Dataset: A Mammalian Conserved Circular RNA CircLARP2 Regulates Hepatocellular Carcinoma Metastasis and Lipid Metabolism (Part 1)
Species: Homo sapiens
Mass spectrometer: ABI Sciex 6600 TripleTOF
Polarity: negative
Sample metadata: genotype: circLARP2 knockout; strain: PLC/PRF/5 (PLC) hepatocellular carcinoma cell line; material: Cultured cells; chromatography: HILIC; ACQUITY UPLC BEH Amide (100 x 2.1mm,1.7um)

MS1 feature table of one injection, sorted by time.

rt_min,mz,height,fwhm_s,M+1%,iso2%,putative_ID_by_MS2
10.51,872.5674,3.1e6,11,48,-,
10.51,774.5717,2.3e6,4,-,-,
10.53,864.6156,1.5e6,9,-,-,
10.54,804.5789,1.0e9,10,48,14,
10.54,744.5576,8.7e7,10,45,12,
10.54,1564.1578,7.6e7,6,94,48,
10.54,804.1745,4.0e6,8,47,-,
10.54,806.0139,1.7e6,7,-,-,
10.56,804.9834,3.5e6,10,45,-,
10.56,804.1496,3.1e6,13,49,-,
10.60,1590.1735,3.3e7,7,103,52,
10.62,760.5319,6.3e6,7,52,-,C44H76NO7P [M-H]-
10.62,1550.1213,3.4e6,6,82,39,
10.62,1548.1272,1.7e6,5,-,-,
10.63,854.5937,9.2e6,8,47,-,PC 38:4; C46H84NO8P [M+HCOO]-
10.63,699.5187,3.7e6,10,-,-,
10.63,773.5809,1.2e6,8,-,-,
10.65,1574.1448,1.6e6,7,90,-,
10.66,830.5945,5.2e8,10,51,15,PC 36:2; C44H84NO8P [M+HCOO]-
10.66,790.5421,6.4e7,7,52,14,C45H78NO8P [M-H]-
10.66,770.5731,3.5e7,10,47,14,
10.66,788.5478,2.6e7,12,48,-,
10.66,1616.1887,1.7e7,7,100,60,
10.66,814.5990,5.4e6,15,52,12,
10.66,1576.1372,5.2e6,6,80,43,
10.66,816.5588,3.0e6,6,43,-,PE 42:7; C47H80NO8P [M-H]-
10.66,831.0477,1.8e6,6,46,-,
10.68,740.5262,6.8e6,7,49,13,PE 36:3; C41H76NO8P [M-H]-
10.68,880.6111,5.8e6,7,58,22,
10.69,838.6228,5.7e6,7,45,-,
10.69,898.5830,2.7e6,13,46,-,
10.69,710.5151,2.2e6,7,44,-,
10.69,915.6001,2.0e6,9,53,26,PI 40:3; C49H89O13P [M-H]-
10.69,1368.1097,1.4e6,7,96,42,
10.69,906.6263,1.3e6,9,56,-,PC 42:6; C50H88NO8P [M+HCOO]-
10.71,582.5122,5.6e7,7,42,9,C35H68NO5-
10.71,776.5843,9.7e6,9,50,11,
10.71,536.5064,9.5e6,7,39,8,
10.72,863.5649,1.6e6,6,61,24,C45H84O13P-
10.76,774.5464,1.4e7,8,70,18,C45H77NO7P-
10.76,766.5417,1.3e7,8,49,12,
10.76,736.5314,6.7e6,7,51,13,
10.76,802.6026,3.0e6,8,49,-,
10.77,762.5431,2.3e6,8,61,18,
10.79,748.5311,3.4e7,8,51,-,C43H75NO7P-
10.79,862.5995,1.6e7,7,53,-,C48H84NO7P [M+HCOO]-
10.79,732.5575,2.3e6,9,46,11,
10.81,792.5798,2.5e7,9,49,13,PC 33:0; C41H82NO8P [M+HCOO]-
10.81,690.5102,4.7e6,8,50,10,PE 32:0; C37H74NO8P [M-H]-
10.81,800.5598,2.7e6,7,50,-,C47H79NO7P-
10.84,889.5839,3.2e7,7,56,17,
10.84,856.6100,2.2e7,10,55,16,PC 38:3; C46H86NO8P [M+HCOO]-
10.84,812.5840,8.1e6,7,50,-,C44H82NO7P [M+HCOO]-
10.84,796.5888,1.5e6,10,-,-,C45H84NO8P [M-H]-
10.84,754.5411,1.5e6,12,62,-,PE 37:3; C42H78NO8P [M-H]-
10.86,724.5312,1.4e7,8,48,13,
10.86,608.5282,2.1e6,6,42,10,C37H70NO5-
10.87,838.5986,3.4e6,13,54,-,C46H84NO7P [M+HCOO]-
10.87,814.5624,1.8e6,19,52,-,C44H81NO10P-
10.89,1476.1048,1.4e6,6,81,38,
10.91,1434.0582,4.9e6,6,91,45,C78H151N2O16P2-
10.91,772.5977,4.0e6,7,48,14,
10.91,784.5135,3.1e6,7,48,13,
10.91,1502.1217,2.5e6,8,83,51,
10.91,777.6185,2.3e6,7,50,14,
10.92,716.5263,2.4e8,7,45,12,
10.92,686.5156,6.8e6,8,41,10,C38H74NO7P [M-H]-
10.92,1490.1215,1.5e6,7,84,45,
10.95,736.5317,5.5e6,7,49,15,
10.95,1484.0745,4.6e6,5,88,-,
10.95,1460.0744,4.0e6,5,84,44,
10.97,1528.1365,1.5e6,10,87,38,
10.98,766.5417,2.0e8,7,49,13,
10.98,1510.0901,5.9e6,7,93,47,
10.98,1534.0876,3.1e6,6,89,61,
10.98,834.5288,1.9e6,9,52,14,
10.98,890.6315,1.4e6,7,54,-,C51H89NO9P-
11.00,742.5420,2.1e8,10,46,12,
11.00,792.5552,2.0e7,8,55,15,PE 40:5; C45H80NO8P [M-H]-
11.00,864.6150,1.0e7,9,51,-,
11.00,1486.0879,4.5e6,7,75,34,
11.00,915.6008,3.1e6,7,49,18,PI 40:3; C49H89O13P [M-H]-
11.01,702.5471,6.4e6,7,48,-,C39H77NO7P-
11.01,712.5313,2.7e6,9,43,-,
11.03,762.5686,6.0e7,9,46,-,
11.03,1464.8989,1.2e7,7,83,39,
11.03,810.5292,2.2e6,10,49,15,
11.06,1486.1249,3.0e6,4,-,-,
11.08,840.6143,5.2e6,11,50,14,C46H86NO7P [M+HCOO]-
11.08,1438.8835,5.0e6,7,83,40,
11.10,788.5840,1.6e8,7,49,-,
11.10,728.5626,1.4e7,7,49,-,C41H79NO7P-
11.10,1532.1679,2.9e6,5,102,-,
11.10,856.5713,1.3e6,6,60,-,
11.11,866.6303,4.9e6,9,57,19,
11.11,1562.1816,1.8e6,7,88,-,
11.13,838.5995,9.1e6,8,56,-,
11.13,758.5730,3.8e6,10,46,15,C42H82NO8P [M-H]-
11.13,581.5283,2.1e6,7,40,-,
11.13,1261.8195,1.9e6,7,70,35,
11.13,903.6002,1.5e6,8,51,-,PI 39:2; C48H89O13P [M-H]-
11.14,818.5945,5.2e7,10,49,14,
11.14,584.5279,7.9e6,6,31,8,
11.14,1518.1324,1.5e6,7,100,-,
11.14,1508.1662,1.4e6,7,75,-,
11.16,814.5997,3.4e7,11,50,-,C44H84NO7P [M+HCOO]-
11.16,754.5784,2.6e6,11,46,-,C43H81NO7P-
11.16,1534.1814,1.9e6,10,95,-,
11.18,774.5470,9.6e7,7,52,-,C45H77NO7P-
11.18,764.5838,6.6e7,9,45,12,
11.18,844.6101,2.7e7,10,52,15,PC 37:2; C45H86NO8P [M+HCOO]-
11.18,704.5620,6.3e6,8,47,12,C39H79NO7P-
11.18,1494.1313,1.5e6,6,108,-,
11.19,800.5623,1.9e6,8,50,-,C47H80NO7P [M-H]-
11.19,784.5893,1.9e6,10,55,-,C44H84NO8P [M-H]-
11.21,1520.1473,2.9e6,8,98,49,
11.21,1510.1840,2.2e6,8,85,39,
11.22,750.5469,1.3e7,21,50,-,C43H77NO7P-
11.24,724.5314,2.8e7,7,48,13,
11.24,882.6263,2.2e6,18,54,-,PC 40:4; C48H88NO8P [M+HCOO]-
11.24,1470.1326,1.6e6,6,80,41,
11.26,754.5418,3.0e6,7,52,-,PE 37:3; C42H78NO8P [M-H]-
11.29,790.5994,2.5e8,11,49,14,
11.29,730.5775,2.2e7,11,45,11,C41H81NO7P-
11.29,1536.1994,7.9e6,9,93,49,
11.31,858.5853,3.3e6,12,52,16,
11.31,1562.2148,2.8e6,7,90,-,
11.32,816.6150,5.1e7,10,49,12,C44H86NO7P [M+HCOO]-
11.32,776.5608,1.8e7,8,49,14,C45H80NO7P [M-H]-
11.32,780.5581,2.2e6,9,54,24,
11.32,596.5276,2.1e6,7,37,10,
11.34,840.6153,1.0e7,9,52,-,C46H86NO7P [M+HCOO]-
11.34,756.5935,3.9e6,9,49,12,
11.35,712.5310,2.4e6,8,41,-,
11.37,866.6309,4.4e6,9,58,18,
11.37,802.5754,3.0e6,7,54,-,
11.37,584.5277,1.4e6,7,34,10,
11.37,884.5996,1.3e6,9,48,9,
11.40,792.5580,8.1e6,7,51,-,
11.40,870.6264,2.3e6,9,57,15,PC 39:3; C47H88NO8P [M+HCOO]-
11.42,674.5154,1.1e7,7,40,10,C37H73NO7P-
11.44,768.5575,1.7e7,9,49,13,
11.44,1446.1321,1.2e6,9,92,49,
11.45,768.5189,4.5e6,11,53,12,
11.47,856.6102,6.5e6,8,57,-,PC 38:3; C46H86NO8P [M+HCOO]-
11.47,803.6041,1.5e6,10,-,-,
11.49,730.5420,2.0e7,8,45,11,
11.49,1402.0684,7.1e6,7,84,40,C78H151N2O14P2-
11.50,700.5313,2.4e8,10,43,10,C39H75NO7P-
11.52,750.5469,6.5e7,8,47,13,C43H77NO7P-
11.52,756.5578,7.5e6,11,46,12,
11.52,1452.0840,3.0e6,7,98,54,
11.53,1428.0847,2.6e6,7,98,49,
11.55,776.5618,2.2e7,8,51,10,C45H80NO7P [M-H]-
11.55,778.6000,6.2e6,12,47,13,
11.55,780.5579,2.1e6,8,44,-,
11.55,738.5473,1.8e6,17,-,-,C42H78NO7P [M-H]-
11.55,1478.0998,1.6e6,8,100,53,C84H155N2O14P2-
11.55,908.6424,1.2e6,8,56,26,PC 42:5; C50H90NO8P [M+HCOO]-
11.57,726.5470,7.7e7,9,48,12,C41H77NO7P-
11.57,794.5347,1.7e6,8,47,17,C42H78NNaO9P-
11.57,676.5306,1.6e6,7,41,-,
11.58,1488.1404,1.5e6,7,103,55,
11.58,805.6206,1.3e6,8,-,-,
11.60,806.5944,2.6e7,7,49,13,
11.60,746.5732,2.4e6,7,35,11,
11.60,1452.8991,1.9e6,6,75,34,
11.60,988.6981,1.7e6,7,48,15,
11.61,769.6243,2.0e6,7,53,16,
11.61,1514.1562,1.5e6,9,92,66,
11.63,829.6479,1.8e7,7,54,16,C46H90N2O8P-
11.63,962.6807,1.6e6,7,54,19,
11.65,803.6337,1.3e7,8,46,10,SM 38:1;O2; C43H87N2O6P [M+HCOO]-
11.65,917.6160,3.1e6,7,54,16,PI 40:2; C49H91O13P [M-H]-
11.66,743.6096,1.7e6,8,50,-,
11.68,802.6007,5.0e6,11,-,-,
11.70,832.6104,3.2e8,10,52,14,
11.70,772.5889,2.3e7,9,46,12,C43H84NO8P [M-H]-
11.70,1620.2201,9.2e6,9,105,59,
11.70,900.5977,3.6e6,15,53,17,
11.71,858.6257,9.8e7,11,53,16,PC 38:2; C46H88NO8P [M+HCOO]-
11.71,798.6051,6.0e6,10,51,12,
11.71,1646.2367,5.7e6,8,98,56,
11.74,1643.2745,1.3e6,10,118,59,
11.76,855.6626,2.9e7,10,55,17,C47H91N2O6P [M+HCOO]-
11.76,795.6408,3.1e6,9,48,13,
11.77,794.5734,3.8e6,8,52,21,PE 40:4; C45H82NO8P [M-H]-
11.79,1556.1679,1.3e6,6,97,62,
11.81,768.5576,4.5e7,7,47,13,PE 38:3; C43H80NO8P [M-H]-
11.81,829.6479,1.4e7,8,48,15,SM 40:2;O2; C45H89N2O6P [M+HCOO]-
11.81,738.5473,2.4e6,7,52,-,
11.81,769.6235,1.8e6,8,48,12,C44H86N2O6P-
11.81,816.5785,1.3e6,24,60,62,PS 38:1; C44H84NO10P [M-H]-
11.82,836.5451,1.7e6,7,50,-,C44H80NNaO10P-
11.84,842.6309,3.2e6,14,56,-,
11.87,804.6159,7.1e6,11,52,15,C43H86NO7P [M+HCOO]-
11.87,802.5775,6.6e6,7,52,-,C47H81NO7P-
11.87,842.5932,1.4e6,14,49,-,C46H85NO10P-
11.87,764.5601,1.4e6,9,52,-,
11.89,756.5578,4.5e6,7,50,14,
11.89,926.6143,1.9e6,19,55,21,
11.92,610.5437,1.8e7,7,42,10,C37H72NO5-
11.92,564.5381,3.0e6,7,38,7,
11.92,600.5154,1.2e6,7,45,32,
11.94,884.6418,9.7e6,10,56,17,
11.94,776.5629,9.3e6,8,51,-,C45H79NO7P-
11.94,718.5420,5.3e6,7,44,11,PE 34:0; C39H78NO8P [M-H]-
11.94,820.6112,3.1e6,8,47,14,PC 35:0; C43H86NO8P [M+HCOO]-
11.94,890.6315,2.8e6,7,56,-,
11.98,840.6151,3.0e6,7,51,-,C46H86NO7P [M+HCOO]-
12.01,752.5623,8.6e6,15,49,-,C43H80NO7P [M-H]-
12.03,812.5455,6.8e6,11,51,14,
12.04,770.5731,2.5e7,10,49,-,
12.04,1490.1212,6.7e6,6,88,44,
12.04,826.6456,1.5e6,8,58,-,C47H88NO10-
12.06,744.5578,2.2e8,8,46,12,
12.06,1516.1370,1.5e6,8,85,47,
12.08,714.5471,1.3e7,10,44,11,C40H78NO7P [M-H]-
12.08,1381.8619,6.5e6,7,77,36,
12.08,800.6284,2.4e6,7,49,15,C45H86NO10-
12.08,820.5878,2.1e6,10,53,18,PE 42:5; C47H84NO8P [M-H]-
12.08,782.5730,2.1e6,9,46,15,
12.08,831.6685,1.6e6,9,51,15,
12.08,1335.8554,1.3e6,10,76,41,
12.09,794.5735,3.2e6,7,57,-,PE 40:4; C45H82NO8P [M-H]-
12.09,805.6491,2.2e6,7,-,-,
12.11,1466.9147,2.3e7,7,86,42,
12.13,1355.8463,2.4e6,7,80,33,
12.14,892.6467,3.4e6,9,52,-,C50H90NO7P [M+HCOO]-
12.14,1002.7134,2.2e6,6,62,23,C54H100NO15-
12.16,852.6599,3.1e6,7,51,15,C49H90NO10-
12.16,1034.7397,1.3e6,7,64,23,
12.18,843.6643,2.5e7,7,55,15,SM 41:2;O2; C46H91N2O6P [M+HCOO]-
12.18,790.6000,6.5e6,8,47,-,
12.18,1263.8350,4.8e6,7,76,30,
12.18,783.6417,2.8e6,8,55,15,
12.18,911.6543,1.9e6,9,57,16,
12.20,842.6314,5.3e6,11,-,-,
12.21,875.6894,1.6e6,11,56,15,
12.21,826.6447,1.5e6,8,54,18,C47H88NO10-
12.23,740.5628,5.3e6,8,48,15,C42H80NO7P [M-H]-
12.25,816.6155,3.8e7,10,43,-,C44H86NO7P [M+HCOO]-
12.25,846.6264,8.0e6,24,50,15,PC 37:1; C45H88NO8P [M+HCOO]-
12.25,872.6418,4.4e6,10,55,15,PC 39:2; C47H90NO8P [M+HCOO]-
12.25,756.5937,3.2e6,9,42,-,
12.25,884.6024,2.1e6,9,44,-,
12.27,796.5891,2.5e6,10,51,-,PE 40:3; C45H84NO8P [M-H]-
12.28,1219.8086,8.7e6,7,75,29,C63H115N2O20-
12.30,802.5785,6.0e6,7,50,-,C47H82NO7P [M-H]-
12.30,778.5783,4.2e6,18,55,19,C45H81NO7P-
12.30,1173.8036,3.5e6,7,73,28,
12.34,792.6153,2.5e7,9,48,14,
12.34,732.5937,2.1e6,9,49,10,C41H83NO7P-
12.34,860.6016,1.6e6,7,49,13,
12.35,752.5627,1.4e7,7,46,13,C43H80NO7P [M-H]-
12.35,609.5597,4.1e6,6,41,11,
12.35,1193.7935,3.2e6,7,68,29,C61H113N2O20-
12.35,612.5593,2.0e6,7,38,10,
12.35,1147.7875,1.5e6,8,65,27,
12.39,1178.7824,2.7e7,7,67,27,C61H112NO20-
12.39,1132.7766,3.5e6,7,60,27,
12.39,1246.7690,2.3e6,7,72,31,
12.42,818.6309,3.9e7,10,50,13,
12.42,804.5939,7.6e6,7,51,16,C47H83NO7P-
12.42,758.6100,2.9e6,10,44,12,C43H85NO7P-
12.44,770.5732,1.8e7,8,47,13,PE 38:2; C43H82NO8P [M-H]-
12.46,1152.7669,9.4e6,8,68,27,C59H110NO20-
12.46,886.6183,2.5e6,11,51,16,C46H90NNaO11P-
12.46,838.5611,1.6e6,8,50,15,
12.47,894.6628,3.1e6,9,57,21,
12.47,868.6472,2.3e6,10,50,-,
12.51,624.5596,1.4e6,7,46,11,C38H74NO5-
12.54,702.5471,1.1e7,7,43,-,C39H77NO7P-
12.56,840.6602,3.0e6,7,52,15,C48H90NO10-
12.58,844.6462,1.3e7,8,48,11,
12.58,796.5895,2.0e6,8,54,-,C45H84NO8P [M-H]-
12.60,796.5503,6.9e6,8,51,13,
12.60,758.5734,3.9e6,9,45,12,
12.60,872.6865,2.5e6,7,54,16,C49H94NO11-
12.60,1458.1313,2.0e6,6,88,48,C82H159N2O14P2-
12.61,728.5628,9.6e7,9,46,12,C41H79NO7P-
12.63,778.5784,4.1e6,7,51,-,C45H82NO7P [M-H]-
12.65,1084.7162,1.7e6,6,56,19,
12.66,1016.7288,3.3e7,7,63,23,C55H102NO15-
12.66,970.7232,1.1e7,7,62,20,
12.66,1541.2415,2.4e6,6,107,58,
12.70,704.5627,1.5e6,9,51,14,C39H79NO7P-
12.70,834.6258,1.5e6,9,56,21,PC 36:0; C44H88NO8P [M+HCOO]-
12.71,1670.3581,9.6e6,7,112,64,
12.73,857.6783,3.0e8,9,54,16,C48H94N2O8P-
12.73,797.6568,3.1e7,8,54,14,
12.74,990.7131,1.5e7,7,62,20,C53H100NO15-
12.74,944.7073,4.8e6,7,61,19,
12.76,1644.3426,4.2e6,7,114,63,
12.78,754.5783,1.7e7,9,51,14,C43H81NO7P-
12.78,886.6573,1.2e7,14,55,17,PC 40:2; C48H92NO8P [M+HCOO]-
12.79,831.6629,1.1e8,9,51,14,
12.79,771.6411,1.3e7,9,47,14,
12.79,1618.3266,1.4e6,7,122,64,
12.81,860.6416,1.4e7,11,54,17,C46H90NO8P [M+HCOO]-
12.83,899.6504,4.8e6,9,53,15,
12.83,780.5942,3.6e6,9,45,12,C45H84NO7P [M-H]-
12.86,883.6948,1.5e6,12,62,21,SM 44:3;O2; C49H95N2O6P [M+HCOO]-
12.86,665.5389,1.3e6,6,41,10,
12.88,912.6735,3.8e6,12,61,19,PC 42:3; C50H94NO8P [M+HCOO]-
12.95,925.6663,6.6e6,12,57,-,
12.95,742.5783,2.0e6,23,-,-,C42H82NO7P [M-H]-
12.97,993.6540,1.5e6,10,61,-,
12.98,1166.7827,3.2e6,7,66,25,
13.04,1018.7447,2.8e6,6,61,22,C55H104NO15-
13.04,654.5624,1.4e6,6,-,-,
13.05,664.5911,1.5e7,7,47,12,C41H78NO5-
13.05,772.5891,6.4e6,11,51,14,
13.05,618.5852,2.3e6,7,44,-,C40H76NO3-
13.05,1494.9468,1.5e6,7,84,38,
13.05,655.5657,1.2e6,8,54,20,
13.07,798.6050,4.0e6,20,49,17,PE 40:2; C45H86NO8P [M-H]-
13.09,854.6758,7.4e7,7,56,17,C49H92NO10-
13.09,638.5753,1.5e7,6,45,10,
13.09,808.6701,1.4e7,7,54,15,C48H90NO8-
13.09,922.6634,5.5e6,7,56,19,
13.09,848.6190,2.3e6,7,55,19,PE 44:5; C49H88NO8P [M-H]-
13.09,592.5695,2.2e6,7,47,10,
13.09,845.6483,2.1e6,12,70,-,
13.09,992.7289,1.8e6,7,61,21,C53H102NO15-
13.09,871.6620,1.7e6,6,48,17,
13.14,859.6936,2.5e7,8,55,14,
13.14,799.6728,2.5e6,8,59,15,C46H93N2O6P [M-H]-
13.14,927.6817,2.0e6,11,55,16,
13.16,828.6602,4.6e7,7,53,16,
13.16,690.6068,3.8e7,7,48,13,C43H80NO5-
13.16,782.6543,1.0e7,7,50,17,
13.16,1383.8774,1.0e7,8,79,35,
13.16,644.6009,5.3e6,7,46,13,C42H78NO3-
13.16,822.6045,2.2e6,7,49,-,PE 42:4; C47H86NO8P [M-H]-
13.16,707.5970,1.9e6,7,53,13,
13.16,1451.8652,1.8e6,8,77,38,
13.16,758.5943,1.3e6,8,47,9,
13.17,896.6461,3.1e6,8,53,18,
13.17,1337.8718,2.4e6,8,74,35,
13.17,680.5779,2.3e6,8,66,36,
13.17,818.6320,2.1e6,9,49,36,C46H89ClNO8-
13.21,833.6785,8.8e6,8,52,16,SM 40:0;O2; C45H93N2O6P [M+HCOO]-
13.21,901.6698,1.3e6,10,53,18,
13.21,920.6786,1.3e6,9,64,-,
13.23,664.5911,1.6e7,7,45,11,C41H78NO5-
13.23,618.5852,2.2e6,7,45,14,C40H76NO3-
13.24,654.5625,1.4e6,6,-,-,
13.26,871.6960,8.7e6,8,58,16,
13.26,1004.7292,7.7e6,7,61,21,C54H102NO15-
13.26,958.7233,2.5e6,7,63,22,
13.26,939.6845,1.3e6,8,56,17,
13.30,844.6471,4.1e6,13,-,-,C46H90NO7P [M+HCOO]-
13.30,768.5941,2.1e6,9,51,15,C44H84NO7P [M-H]-
13.30,870.6629,1.7e6,17,-,-,
13.33,845.6791,4.6e7,10,54,16,SM 41:1;O2; C46H93N2O6P [M+HCOO]-
13.33,785.6571,5.1e6,10,52,15,
13.33,981.6543,1.4e6,11,57,19,
13.35,913.6671,5.6e6,10,56,17,
13.35,830.6101,1.4e6,7,58,36,C49H86NO7P [M-H]-
13.37,1221.8243,1.3e7,8,75,31,C63H117N2O20-
13.37,1175.8192,5.6e6,9,68,26,
13.38,1289.8117,2.0e6,8,72,36,C64H118N2NaO22-
13.40,1206.8143,1.6e6,8,71,32,
13.42,666.6068,3.2e6,7,47,11,C41H80NO5-
13.42,820.6469,1.9e6,13,48,-,
13.47,1180.7979,3.5e7,8,68,28,C61H114NO20-
13.47,1248.7852,6.6e6,8,73,28,
13.47,1134.7924,4.8e6,8,70,25,
13.47,856.6911,4.6e6,7,56,-,C49H94NO10-
13.47,640.5908,3.8e6,8,42,10,C39H78NO5-
13.47,1170.7694,1.7e6,8,68,57,
13.49,1316.7730,1.6e6,8,74,34,
13.49,637.5911,1.3e6,8,34,11,
13.51,846.6610,4.6e6,9,61,18,
13.51,664.6273,1.2e6,7,53,12,C42H82NO4-
13.53,710.6332,4.3e6,7,48,12,C43H84NO6-
13.53,830.6760,3.7e6,6,47,16,C47H92NO10-
13.53,896.6785,1.4e6,11,56,-,
13.56,678.6067,1.6e7,8,49,12,C42H80NO5-
13.56,632.6009,2.4e6,6,43,13,C41H78NO3-
13.56,695.5972,1.3e6,9,41,11,
13.58,668.5782,2.8e6,8,48,36,
13.60,868.6919,2.3e6,7,56,17,C50H94NO10-
13.62,824.5821,1.9e6,10,52,16,
13.63,756.5941,1.0e7,11,48,14,
13.63,652.5911,7.1e6,8,44,11,
13.63,642.5623,1.3e6,6,43,33,
13.63,872.6775,1.2e6,18,-,-,
13.67,1044.7608,3.9e6,6,65,23,C57H106NO15-
13.67,910.6634,2.5e6,6,58,20,C49H91F3NO10-
13.67,832.6485,1.9e6,6,55,44,
13.69,842.6759,2.1e7,7,56,16,C48H92NO10-
13.69,796.6702,4.7e6,7,54,16,
13.69,874.7027,4.6e6,7,61,19,
13.69,828.6967,1.4e6,7,56,19,
13.72,1008.7163,2.5e6,5,55,44,
13.72,1154.7202,1.6e6,7,61,29,
13.72,847.6965,1.5e6,8,57,14,SM 41:0;O2; C46H95N2O6P [M+HCOO]-
13.74,1018.7447,7.6e7,7,62,22,C55H104NO15-
